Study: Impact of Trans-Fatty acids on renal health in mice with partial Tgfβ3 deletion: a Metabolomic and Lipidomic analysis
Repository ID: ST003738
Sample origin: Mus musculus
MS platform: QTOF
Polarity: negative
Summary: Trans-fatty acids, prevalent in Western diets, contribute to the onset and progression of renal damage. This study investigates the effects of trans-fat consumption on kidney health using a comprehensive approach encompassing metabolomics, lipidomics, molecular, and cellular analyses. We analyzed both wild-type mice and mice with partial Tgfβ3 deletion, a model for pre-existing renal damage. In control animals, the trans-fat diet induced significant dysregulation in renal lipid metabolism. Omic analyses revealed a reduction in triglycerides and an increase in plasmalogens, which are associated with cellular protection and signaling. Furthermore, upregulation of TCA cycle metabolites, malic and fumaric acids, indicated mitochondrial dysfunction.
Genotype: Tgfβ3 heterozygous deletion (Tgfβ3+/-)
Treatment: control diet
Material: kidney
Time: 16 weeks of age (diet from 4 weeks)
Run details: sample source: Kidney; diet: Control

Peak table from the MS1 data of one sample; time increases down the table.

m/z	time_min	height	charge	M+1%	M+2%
299.028	17.85	1.4e3	-	-	-
848.510	17.86	9.6e2	-	-	-
814.400	17.88	4.1e3	1	46	-
820.478	17.88	4.0e3	1	53	22
911.647	17.88	1.6e3	1	63	-
817.401	17.88	1.6e3	1	75	-
772.459	17.88	1.3e3	-	-	-
225.006	17.88	1.2e3	-	-	-
792.610	17.90	2.8e3	-	-	-
827.430	17.90	1.7e3	-	-	-
270.975	17.90	1.1e3	-	-	-
690.539	17.90	1.0e3	-	-	-
690.963	17.90	9.5e2	-	-	-
1030.933	17.91	1.9e3	-	-	-
812.452	17.91	1.3e3	-	-	-
1050.938	17.91	1.0e3	-	-	-
1044.570	17.93	1.2e3	-	-	-
710.630	17.95	4.1e3	1	45	-
863.684	17.95	1.9e3	-	-	-
1029.603	17.95	1.3e3	-	-	-
1036.622	17.95	1.2e3	-	-	-
802.571	17.98	3.7e3	-	-	-
969.638	17.98	1.3e3	-	-	-
846.631	17.98	1.1e3	-	-	-
771.637	18.00	2.6e3	1	46	-
864.684	18.00	1.6e3	-	-	-
793.614	18.00	1.5e3	-	-	-
1103.606	18.00	1.2e3	-	-	-
828.692	18.00	1.1e3	-	-	-
1035.620	18.01	2.7e3	-	-	-
842.670	18.01	1.6e3	-	-	-
884.630	18.01	1.5e3	1	52	-
754.574	18.01	1.5e3	-	-	-
121.029	18.01	1.1e3	-	-	-
781.591	18.01	1.1e3	-	-	-
803.575	18.03	2.3e3	-	-	-
976.584	18.03	2.1e3	1	88	-
821.630	18.03	1.8e3	1	61	-
961.616	18.03	1.5e3	-	-	-
999.571	18.03	1.3e3	-	-	-
773.587	18.03	1.0e3	-	-	-
942.684	18.03	1.0e3	1	90	-
1030.600	18.03	1.0e3	-	-	-
835.665	18.03	9.9e2	-	-	-
968.636	18.05	3.3e3	-	-	-
1086.727	18.05	1.4e3	1	70	-
963.609	18.05	1.2e3	-	-	-
1070.701	18.08	2.1e3	1	64	-
772.584	18.08	1.8e3	-	-	-
962.608	18.10	1.8e3	-	-	-
823.625	18.10	9.8e2	-	-	-
840.568	18.11	1.1e3	-	-	-
780.584	18.15	2.1e3	-	-	-
861.671	18.15	1.2e3	-	-	-
835.625	18.16	1.4e3	-	-	-
1025.587	18.18	1.1e3	-	-	-
872.682	18.21	3.0e3	1	72	-
265.972	18.21	1.5e3	-	-	-
878.596	18.21	1.0e3	-	-	-
826.677	18.23	1.8e3	1	51	-
1041.123	18.23	1.3e3	-	-	-
166.994	18.25	1.1e3	-	-	-
766.401	18.25	1.0e3	-	-	-
915.625	18.25	9.4e2	-	-	-
252.997	18.26	1.0e3	-	-	-
777.522	18.28	1.9e3	-	-	-
776.429	18.28	1.6e3	1	42	-
270.973	18.30	1.4e3	-	-	-
968.100	18.30	1.0e3	-	-	-
767.492	18.31	9.9e2	-	-	-
910.646	18.33	1.5e3	-	-	-
976.609	18.33	1.2e3	-	-	-
668.575	18.33	1.0e3	-	-	-
695.593	18.35	9.7e2	-	-	-
827.446	18.36	1.6e3	1	82	-
460.001	18.36	1.1e3	-	-	-
807.520	18.38	2.2e3	1	65	-
974.620	18.40	3.8e3	1	67	-
817.421	18.40	9.6e2	-	-	-
698.630	18.41	1.6e3	-	-	-
836.473	18.41	1.6e3	1	61	-
818.413	18.41	1.5e3	-	-	-
781.521	18.41	1.4e3	-	-	-
748.541	18.43	2.5e3	1	50	90
734.591	18.43	2.4e3	1	44	-
110.979	18.43	1.5e3	-	-	-
833.512	18.43	1.1e3	-	-	-
755.492	18.45	4.2e3	1	66	48
683.594	18.45	3.9e3	-	-	-
752.546	18.45	9.8e2	-	-	-
736.572	18.45	9.7e2	-	-	-
620.598	18.46	1.7e3	1	48	-
1040.125	18.46	1.5e3	-	-	-
754.655	18.46	1.0e3	-	-	-
763.527	18.46	9.6e2	-	-	-
745.468	18.46	9.5e2	-	-	-
967.102	18.48	1.0e3	-	-	-
385.981	18.51	2.4e3	-	-	-
381.233	18.51	1.1e3	-	-	-
166.994	18.53	9.8e2	-	-	-
